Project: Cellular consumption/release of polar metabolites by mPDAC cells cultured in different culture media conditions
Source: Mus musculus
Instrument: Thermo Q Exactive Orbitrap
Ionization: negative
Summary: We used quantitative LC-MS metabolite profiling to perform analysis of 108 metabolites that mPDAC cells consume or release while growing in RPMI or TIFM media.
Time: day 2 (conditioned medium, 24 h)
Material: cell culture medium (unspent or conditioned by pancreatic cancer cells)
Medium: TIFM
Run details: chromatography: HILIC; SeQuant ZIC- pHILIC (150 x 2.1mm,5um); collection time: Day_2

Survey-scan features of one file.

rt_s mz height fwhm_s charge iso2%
488 662.405 7.8e4 9 - -
488 334.988 7.5e4 7 - -
488 423.940 7.3e4 6 - -
488 395.217 7.0e4 11 - -
488 261.086 6.9e4 18 - -
488 133.993 5.1e4 14 - -
488 224.248 5.0e4 8 - -
488 687.965 4.9e4 8 - -
488 150.205 4.9e4 15 - -
488 264.922 4.6e4 16 - -
488 108.137 4.0e4 16 - -
489 154.064 1.5e5 14 - -
489 123.049 1.4e5 13 - -
489 202.050 1.0e5 12 - -
489 132.031 1.0e5 14 - -
489 169.100 8.5e4 49 - -
489 463.802 7.1e4 8 - -
489 232.614 6.2e4 15 - -
489 184.705 6.2e4 14 - -
489 119.312 5.9e4 13 - -
489 168.752 5.9e4 12 - -
489 115.603 5.8e4 9 - -
489 294.404 5.6e4 14 - -
489 77.015 5.6e4 18 - -
489 166.995 5.6e4 20 - -
489 256.743 5.5e4 15 - -
489 287.175 5.4e4 18 - -
489 260.729 5.2e4 12 - -
489 104.414 4.6e4 11 - -
489 97.521 4.4e4 15 - -
489 74.200 4.4e4 14 - -
489 262.044 4.4e4 7 - -
489 81.197 4.4e4 18 - -
489 94.774 4.3e4 9 - -
489 260.971 4.3e4 9 - -
489 97.989 4.2e4 15 - -
489 138.010 4.0e4 16 - -
489 74.218 3.9e4 14 - -
489 74.843 3.9e4 18 - -
489 85.251 3.8e4 18 - -
489 73.602 3.7e4 16 - -
489 89.206 3.7e4 18 - -
489 196.189 3.5e4 9 - -
489 78.766 3.1e4 13 - -
490 74.024 1.9e5 8 - -
490 477.242 1.5e5 9 - -
490 359.137 9.1e4 13 - -
490 91.950 8.7e4 15 - -
490 523.378 8.6e4 16 - -
490 381.119 8.1e4 18 - -
490 89.043 7.8e4 12 - -
490 242.105 6.7e4 41 - -
490 250.853 6.7e4 13 - -
490 259.050 6.6e4 11 - -
490 350.364 6.3e4 19 - -
490 162.539 6.3e4 15 - -
490 262.058 6.2e4 15 - -
490 92.470 5.8e4 14 - -
490 98.794 5.6e4 16 - -
490 221.007 5.4e4 15 - -
490 149.317 5.2e4 13 - -
490 312.355 5.1e4 9 - -
490 320.558 5.1e4 16 - -
490 98.786 4.9e4 13 - -
490 115.949 4.8e4 16 - -
490 128.692 4.6e4 15 - -
490 98.792 4.5e4 16 - -
490 99.418 4.4e4 16 - -
490 89.206 4.4e4 8 - -
490 125.904 4.2e4 14 - -
490 93.007 4.2e4 16 - -
490 74.213 4.1e4 9 - -
490 98.789 4.0e4 8 - -
490 98.799 3.7e4 16 - -
490 71.795 3.5e4 13 - -
490 74.531 3.5e4 8 - -
490 74.193 3.5e4 13 - -
490 102.876 3.5e4 16 - -
490 91.713 3.0e4 12 - -
490 74.181 3.0e4 12 - -
490 74.207 2.6e4 19 - -
491 425.126 2.3e5 18 - -
491 80.289 2.1e5 14 - -
491 159.485 1.6e5 9 - -
491 157.085 1.6e5 9 - -
491 240.062 1.3e5 18 - -
491 261.053 1.2e5 19 - -
491 96.010 1.2e5 28 - -
491 191.053 1.2e5 19 - -
491 154.072 1.1e5 9 - -
491 484.231 1.1e5 7 - -
491 188.095 1.0e5 41 - -
491 865.171 9.5e4 12 - -
491 222.052 9.5e4 16 - -
491 325.187 7.8e4 31 - -
491 234.057 6.8e4 14 - -
491 144.138 6.2e4 14 - -
491 586.761 6.1e4 18 - -
491 115.945 6.0e4 12 - -
491 667.457 5.7e4 8 - -
491 165.602 5.7e4 14 - -
491 245.160 5.6e4 15 - -
491 301.903 5.4e4 16 - -
491 350.358 5.4e4 16 - -
491 469.733 5.3e4 16 - -
491 85.179 5.1e4 11 - -
491 216.295 5.1e4 18 - -
491 297.156 5.0e4 16 - -
491 80.040 5.0e4 14 - -
491 115.911 4.9e4 8 - -
491 211.733 4.9e4 20 - -
491 74.197 4.9e4 14 - -
491 158.589 4.7e4 14 - -
491 79.106 4.6e4 15 - -
491 76.040 4.6e4 14 - -
491 135.041 4.5e4 9 - -
491 206.175 4.4e4 12 - -
491 113.226 4.2e4 9 - -
491 105.986 4.2e4 15 - -
491 109.239 3.7e4 18 - -
491 90.031 3.5e4 12 - -
491 121.235 3.5e4 13 - -
491 86.409 3.3e4 18 - -
491 83.743 2.8e4 12 - -
492 156.097 2.5e5 15 - -
492 156.100 2.0e5 14 - -
492 136.053 2.0e5 12 - -
492 118.042 1.9e5 13 - -
492 423.931 1.7e5 5 - -
492 198.036 1.5e5 22 - -
492 269.089 1.2e5 11 - -
492 343.134 9.9e4 14 - -
492 334.961 9.2e4 6 - -
492 159.541 8.9e4 14 - -
492 159.423 7.1e4 15 - -
492 218.072 6.5e4 16 - -
492 294.399 6.3e4 16 - -
492 662.387 6.3e4 12 - -
492 241.096 6.1e4 11 - -
492 311.171 5.9e4 39 - -
492 164.064 5.7e4 8 - -
492 271.321 5.6e4 9 - -
492 384.523 5.5e4 14 - -
492 395.753 5.1e4 7 - -
492 137.992 4.6e4 19 - -
492 105.003 4.4e4 29 - -
492 107.594 4.3e4 18 - -
492 85.175 3.7e4 14 - -
492 121.884 3.5e4 18 - -
492 119.947 3.4e4 16 - -
492 82.637 3.3e4 18 - -
492 82.274 3.3e4 7 - -
492 93.443 2.9e4 20 - -
494 394.213 2.2e5 22 - -
494 74.024 1.8e5 6 - -
494 424.130 1.2e5 18 - -
494 282.036 1.1e5 21 - -
494 637.920 1.0e5 8 - -
494 147.031 7.7e4 26 - -
494 188.417 7.5e4 12 - -
494 553.697 6.5e4 9 - -
494 237.872 5.9e4 5 - -
494 304.063 5.8e4 8 - -
494 319.144 5.7e4 11 - -
494 136.086 4.7e4 16 - -
494 85.180 4.2e4 9 - -
494 86.022 3.4e4 13 - -
495 399.130 2.4e5 20 - -
495 238.004 2.1e5 25 - -
495 156.064 1.4e5 13 - -
495 273.103 1.4e5 9 - -
495 157.086 1.3e5 5 - -
495 159.481 1.1e5 16 - -
495 314.120 8.2e4 16 - -
495 398.133 7.6e4 14 - -
495 140.073 7.6e4 15 - -
495 138.972 6.4e4 61 - -
495 257.005 6.0e4 20 - -
495 146.692 5.3e4 8 - -
495 189.099 4.9e4 5 - -
495 244.967 4.2e4 6 - -
496 87.009 4.8e4 50 - -
496 541.274 4.7e4 7 - -
496 171.068 4.5e4 21 - -
496 77.970 2.5e4 8 - -
497 321.172 1.9e5 5 - -
497 156.088 1.3e5 7 - -
497 149.047 1.3e5 11 - -
497 156.093 7.6e4 11 - -
497 242.043 7.1e4 21 - -
497 284.026 6.1e4 19 - -
497 108.030 3.7e4 7 - -
497 176.458 2.5e4 7 - -
498 503.104 1.1e5 9 - -
498 225.073 6.6e4 9 - -
498 495.118 6.3e4 8 - -
498 201.115 6.0e4 17 - -
498 293.178 6.0e4 69 - -
498 502.107 5.9e4 7 - -
498 75.009 3.2e4 18 - -
498 179.037 2.7e4 7 - -
498 116.036 2.3e4 19 - -
500 227.080 2.5e5 12 - -
500 159.485 4.2e4 5 - -
500 115.005 3.4e4 8 - -
500 91.023 2.6e4 12 - -
501 304.983 1.2e5 11 - -
501 208.995 5.8e4 8 - -
501 130.088 4.6e4 25 - -
501 286.973 4.6e4 8 - -
501 303.987 3.0e4 8 - -
501 114.021 2.6e4 26 - -
501 172.994 2.3e4 19 - -
501 164.037 2.1e4 17 - -
502 416.010 2.0e5 17 1 12
502 354.035 1.3e5 15 - -
502 276.014 1.2e5 17 - -
502 173.058 7.4e4 9 - -
502 294.024 5.7e4 11 - -
502 170.084 2.6e4 11 - -
502 201.079 2.3e4 32 - -
503 278.987 1.2e5 10 - -
503 192.913 5.8e4 35 - -
503 511.998 4.5e4 12 - -
503 105.937 4.1e4 40 - -
503 135.046 3.5e4 37 - -
503 227.131 2.3e4 32 - -
503 128.011 2.1e4 10 - -
504 415.014 5.2e4 12 - -
504 493.987 3.6e4 18 - -
504 423.961 3.2e4 6 - -
505 94.978 8.9e4 12 - -
505 172.966 3.4e4 24 - -
505 157.052 3.3e4 33 - -
505 302.675 2.8e4 11 - -
505 159.476 2.2e4 10 - -
507 146.047 4.9e4 15 - -
507 185.008 3.9e4 12 - -
507 283.081 2.9e4 12 - -
508 195.908 1.6e5 36 - -
508 215.058 3.5e4 14 - -
508 160.099 2.7e4 12 - -
508 102.856 2.2e4 6 - -
508 118.052 2.1e4 29 - -
508 314.933 2.1e4 8 - -
509 101.025 2.2e5 14 - -
509 172.951 4.6e4 10 - -
509 137.988 4.2e4 18 - -
509 141.018 4.2e4 13 - -
509 94.972 4.1e4 13 - -
509 362.061 3.5e4 26 - -
509 130.052 2.5e4 23 - -
509 179.087 2.4e4 7 - -
509 116.026 2.3e4 18 - -
509 225.001 2.2e4 14 - -
510 411.093 1.0e5 26 1 -
510 302.003 3.8e4 15 - -
510 215.965 3.0e4 6 - -
510 343.066 2.8e4 12 - -
510 136.938 2.8e4 26 - -
510 73.030 2.3e4 15 - -
510 178.110 2.3e4 10 - -
511 344.130 7.0e4 17 - -
511 211.051 5.9e4 15 - -
511 196.905 5.3e4 32 - -
511 277.089 4.3e4 12 - -
511 350.863 4.1e4 27 - -
511 188.114 2.4e4 8 - -
511 149.996 2.3e4 37 - -
511 343.134 2.3e4 12 - -
511 349.727 2.2e4 11 - -
513 237.952 4.1e4 29 - -
513 362.011 2.3e4 13 - -
513 167.015 2.1e4 11 - -
514 136.045 7.8e4 11 - -
514 236.955 5.8e4 27 - -
514 175.956 2.5e4 25 - -
514 467.145 2.3e4 15 - -
514 186.108 2.1e4 7 - -
515 273.885 4.6e4 32 - -
515 360.014 4.5e4 14 - -
515 156.945 3.9e4 23 - -
515 175.063 3.5e4 13 - -
515 124.008 2.0e4 6 - -
516 286.061 5.6e4 12 - -
516 356.053 5.0e4 12 - -
516 80.966 3.7e4 33 - -
516 283.032 3.2e4 17 - -
516 134.974 3.0e4 31 - -
516 159.486 2.8e4 8 - -
517 181.083 2.2e5 11 - -
517 242.054 4.9e4 17 - -
517 190.074 4.6e4 12 - -
517 184.090 4.3e4 13 - -
517 120.058 4.1e4 10 - -
517 113.025 4.0e4 20 - -
517 217.032 3.0e4 15 - -
517 438.988 2.6e4 18 - -
517 662.397 2.5e4 23 - -
517 160.951 2.4e4 38 - -
519 272.885 1.9e5 33 - -
519 179.058 1.7e5 15 - -
519 234.923 8.8e4 29 - -
519 172.967 5.0e4 21 - -
519 155.948 5.0e4 31 - -
519 143.036 3.5e4 29 - -
519 344.023 3.4e4 11 - -
519 380.909 2.3e4 6 - -
519 159.042 2.3e4 7 - -
519 397.165 2.3e4 13 - -
520 338.007 1.4e5 12 1 -
520 361.010 1.0e5 15 - -
520 308.998 9.7e4 12 - -
520 313.011 6.3e4 10 - -
520 326.144 3.4e4 12 - -
520 358.883 3.3e4 27 - -
520 337.901 3.0e4 27 - -
520 349.122 3.0e4 8 - -
520 85.030 2.8e4 41 - -
520 290.896 2.7e4 26 - -
520 71.014 2.5e4 21 - -
520 316.984 2.4e4 10 - -
520 122.026 2.4e4 16 - -
520 386.975 2.2e4 11 - -
520 188.418 2.0e4 11 - -
521 174.963 7.9e4 33 - -
521 421.001 5.1e4 12 - -
521 406.906 2.7e4 31 - -
521 334.994 2.7e4 16 - -
522 164.040 2.2e5 12 - -
522 102.057 1.5e5 22 - -
522 292.894 9.6e4 25 - -
522 135.946 6.5e4 23 - -
522 115.034 5.4e4 11 - -
522 312.901 5.1e4 23 - -
522 345.020 3.5e4 11 - -
522 423.964 3.4e4 8 - -
522 415.985 3.0e4 8 - -
522 171.053 2.0e4 8 - -
523 233.926 1.3e5 30 1 -
523 313.934 1.2e5 27 - -
523 244.096 5.2e4 14 - -
523 106.070 4.3e4 8 - -
523 296.085 3.6e4 12 - -
523 274.883 3.0e4 29 - -
523 474.847 2.3e4 18 - -
525 298.916 7.1e4 25 - -
525 228.934 6.4e4 25 - -
525 370.872 6.2e4 20 1 -
525 212.053 5.3e4 17 - -
525 184.970 3.9e4 35 - -
525 485.137 2.7e4 25 - -
526 311.904 7.7e4 24 - -
526 166.959 6.5e4 35 - -
526 276.023 2.8e4 14 - -
526 220.938 2.7e4 30 - -
526 293.893 2.5e4 23 - -
527 340.989 8.7e4 10 - -
527 96.986 7.7e4 81 - -
527 182.034 7.3e4 10 - -
527 122.969 6.9e4 36 - -
527 216.020 6.3e4 10 - -
527 166.015 5.8e4 10 - -
527 173.083 4.5e4 11 - -
527 172.953 4.2e4 19 - -
527 335.052 4.0e4 6 - -
527 167.853 3.7e4 6 - -
527 297.070 2.3e4 6 - -
527 297.920 2.2e4 23 - -
528 188.941 9.3e4 40 - -
528 258.984 9.3e4 12 - -
528 277.966 5.4e4 32 - -
528 169.851 5.4e4 6 - -
528 320.898 4.0e4 23 - -
528 222.767 2.9e4 6 - -
528 115.922 2.3e4 8 - -
528 420.858 2.2e4 18 - -
528 84.007 2.1e4 25 - -
528 139.977 2.0e4 38 - -
528 87.046 2.0e4 30 - -
529 236.006 2.4e5 10 - -
529 238.004 2.2e5 12 - -
529 260.982 1.1e5 12 - -
529 233.108 5.9e4 11 - -
529 194.942 4.8e4 36 - -
529 187.093 4.2e4 10 - -
529 233.976 3.5e4 29 - -
529 398.876 3.3e4 14 - -
529 206.952 3.1e4 20 - -
529 98.026 3.1e4 39 - -
531 410.840 8.2e4 12 - -
531 246.949 6.1e4 10 - -
531 248.947 5.4e4 11 - -
531 162.962 5.3e4 24 - -
531 260.733 2.8e4 8 - -
531 125.901 2.6e4 17 - -
531 204.915 2.0e4 14 - -
532 252.900 2.7e4 6 - -
533 408.842 7.2e4 10 - -
533 216.782 6.4e4 7 - -
